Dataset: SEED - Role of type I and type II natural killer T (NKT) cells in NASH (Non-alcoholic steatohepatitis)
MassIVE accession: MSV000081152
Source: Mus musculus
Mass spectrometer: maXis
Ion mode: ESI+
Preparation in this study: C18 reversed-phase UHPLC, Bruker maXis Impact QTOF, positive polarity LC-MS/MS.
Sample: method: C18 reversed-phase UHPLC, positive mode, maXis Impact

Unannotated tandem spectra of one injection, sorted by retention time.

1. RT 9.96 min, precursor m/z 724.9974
m/z (Th)	RA
87.0461	1000
175.1315	240
200.1232	283
203.1279	646
261.1752	212
704.4819	334

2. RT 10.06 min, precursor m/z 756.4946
m/z (Th)	RA
87.0442	183
145.0851	32
200.1229	28
226.9534	25
261.1689	28
284.8178	35
352.8013	24
733.4907	45
756.4937	1000

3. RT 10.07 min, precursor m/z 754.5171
m/z (Th)	RA
87.0446	1000
203.1257	221
733.4853	130
751.5313	117

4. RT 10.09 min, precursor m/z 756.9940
m/z (Th)	RA
87.0445	117
117.0920	28
200.1203	25
203.1266	45
261.1728	22
733.4967	26
756.9952	1000

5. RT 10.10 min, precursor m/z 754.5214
m/z (Th)	RA
87.0448	1000
203.1272	802
261.1682	345
734.0057	365
754.5215	321

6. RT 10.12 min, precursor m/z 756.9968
m/z (Th)	RA
87.0464	135
200.1181	34
203.1278	46
226.9552	35
261.1679	62
756.9958	1000

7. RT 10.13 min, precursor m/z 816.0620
m/z (Th)	RA
117.0916	73
175.1277	42
184.8894	26
186.1260	64
563.3715	29
679.4745	24
814.5493	132
816.0643	1000

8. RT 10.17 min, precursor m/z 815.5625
m/z (Th)	RA
81.0287	24
115.0751	28
117.0917	79
175.1318	53
226.9489	24
233.1739	29
291.2163	25
331.2104	26
389.2535	25
447.2982	52
621.4059	24
679.4672	23
795.5260	23
813.5803	29
815.5609	1000

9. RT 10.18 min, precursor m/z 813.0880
m/z (Th)	RA
117.0913	1000
118.0943	330
175.1347	760
186.1218	547
233.1786	330
291.2133	320
447.2899	333
505.3296	363
621.4169	253
738.5132	320

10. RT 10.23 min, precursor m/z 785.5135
m/z (Th)	RA
81.0324	23
87.0449	148
200.1211	33
203.1283	35
261.1745	41
762.5233	25
783.5074	30
785.5174	1000

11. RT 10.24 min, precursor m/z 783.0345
m/z (Th)	RA
87.0454	1000
117.0941	190
200.1203	231
203.1275	393
261.1710	241
591.3756	142
762.5148	162

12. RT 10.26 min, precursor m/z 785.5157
m/z (Th)	RA
87.0454	122
200.1211	37
203.1284	63
261.1714	65
287.1821	23
475.2896	26
533.3278	35
762.5124	35
763.0111	30
783.0428	22
783.8616	27
785.5156	1000

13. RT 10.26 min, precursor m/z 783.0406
m/z (Th)	RA
87.0459	1000
175.1315	144
200.1192	205
203.1274	331
229.1366	107
261.1698	167
284.8207	119
341.1966	123
417.2339	141
780.5159	117
781.1887	152

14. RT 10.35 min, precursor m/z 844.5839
m/z (Th)	RA
117.0915	72
157.1009	27
175.1329	47
186.1263	44
233.1732	37
563.3727	33
842.5938	38
844.5828	1000

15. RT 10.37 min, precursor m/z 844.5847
m/z (Th)	RA
117.0895	94
157.1057	26
175.1335	89
186.1252	42
215.1452	64
233.1736	47
389.2618	26
447.2948	35
505.3390	43
563.3862	28
795.5316	26
844.5833	1000

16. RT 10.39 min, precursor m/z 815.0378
m/z (Th)	RA
87.0463	179
117.0914	31
203.1273	76
229.1409	56
319.2078	34
792.5497	33
815.0372	1000

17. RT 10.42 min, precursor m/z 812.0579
m/z (Th)	RA
87.0444	1000
117.0907	358
203.1243	409
229.1460	308
261.1685	292
591.3763	311

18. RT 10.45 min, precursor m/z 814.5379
m/z (Th)	RA
81.0322	44
87.0446	136
200.1222	60
203.1273	58
814.5337	1000

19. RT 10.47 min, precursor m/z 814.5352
m/z (Th)	RA
87.0440	193
117.0915	55
200.1230	74
203.1259	115
229.1440	91
814.5372	1000

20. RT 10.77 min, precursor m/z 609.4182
m/z (Th)	RA
87.0461	95
158.9653	62
362.8321	54
487.3289	66
609.4172	1000

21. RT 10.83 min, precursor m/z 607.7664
m/z (Th)	RA
117.0931	673
129.9868	542
175.1335	588
226.9538	608
400.2645	608
604.3776	542
604.4105	1000
605.3991	686

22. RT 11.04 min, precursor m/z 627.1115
m/z (Th)	RA
90.9774	417
117.0911	286
158.9631	1000
162.9981	378
216.9202	223
226.9478	695
233.1767	228
355.0648	259
389.2530	194
429.2825	189
438.2912	235
447.2950	218
496.3357	259
621.4150	186
624.0296	770
624.4315	264
625.4171	252

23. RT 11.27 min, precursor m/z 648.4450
m/z (Th)	RA
90.9760	70
117.0925	52
158.9633	61
216.9244	35
226.9501	132
380.7491	37
646.4301	73
646.9374	69
648.4412	1000

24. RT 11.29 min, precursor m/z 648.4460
m/z (Th)	RA
90.9783	48
107.9645	37
117.0888	38
157.1048	35
158.9650	89
175.1333	30
216.9198	37
226.9533	127
330.8885	32
371.2403	33
409.2694	45
438.2930	31
505.3361	60
646.4268	81
646.9404	32
648.4450	1000

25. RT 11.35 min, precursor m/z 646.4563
m/z (Th)	RA
90.9788	532
117.0921	400
158.9633	805
175.1334	553
186.1233	716
215.1402	416
226.9521	1000
233.1744	521
291.2149	547
313.2001	710
331.2137	405
380.2488	474
389.2509	458
409.2830	463
447.2963	710
467.3145	700
467.8157	458
505.3336	763
525.3538	453
563.3778	490
621.4229	621
632.4252	432

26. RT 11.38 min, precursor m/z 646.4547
m/z (Th)	RA
117.0921	1000
157.1025	616
158.9610	697
175.1324	598
186.1236	773
226.9503	586
233.1778	581
313.1994	453
371.2448	350
381.2430	350
409.2648	564
438.2865	436
438.7921	423
447.2853	697
467.3116	765
496.3286	509
505.3360	491
563.3708	500
621.4250	842

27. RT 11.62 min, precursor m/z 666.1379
m/z (Th)	RA
81.0327	67
87.0454	252
90.9774	156
117.0930	177
158.9649	763
186.1243	117
226.9517	1000
233.1767	84
380.7437	66
389.2486	115
409.7694	71
447.2914	82
467.3122	94
487.3265	90
621.4249	74
651.4418	84
663.4425	106

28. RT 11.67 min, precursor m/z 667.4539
m/z (Th)	RA
87.0433	22
90.9773	84
117.0918	40
158.9638	139
175.1305	33
226.9516	280
233.1715	17
294.9443	19
362.9279	27
371.2394	19
389.2511	32
409.2666	18
438.2907	31
447.2922	42
467.3184	21
496.3262	19
505.3383	20
525.3546	19
554.3748	24
563.3761	38
603.4037	25
621.4180	30
667.4532	1000

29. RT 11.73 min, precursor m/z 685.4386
m/z (Th)	RA
158.9634	30
216.9202	46
226.9512	102
667.4620	55
667.7926	36
682.4732	54
683.4517	40
685.4378	1000

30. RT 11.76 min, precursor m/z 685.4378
m/z (Th)	RA
158.9645	124
176.0726	65
226.9533	274
667.4606	104
667.7827	54
668.1205	65
683.4514	56
685.4346	1000

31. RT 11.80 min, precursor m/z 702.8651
m/z (Th)	RA
90.9773	134
158.9635	239
163.0015	58
226.9517	1000
227.9524	82
294.9400	94
298.9719	43
299.0651	50
362.9270	174
430.9160	68
699.4703	45
699.9641	44

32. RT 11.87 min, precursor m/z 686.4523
m/z (Th)	RA
117.0907	72
158.9663	50
226.9517	115
667.4607	49
667.7904	70
671.7797	51
686.4548	1000
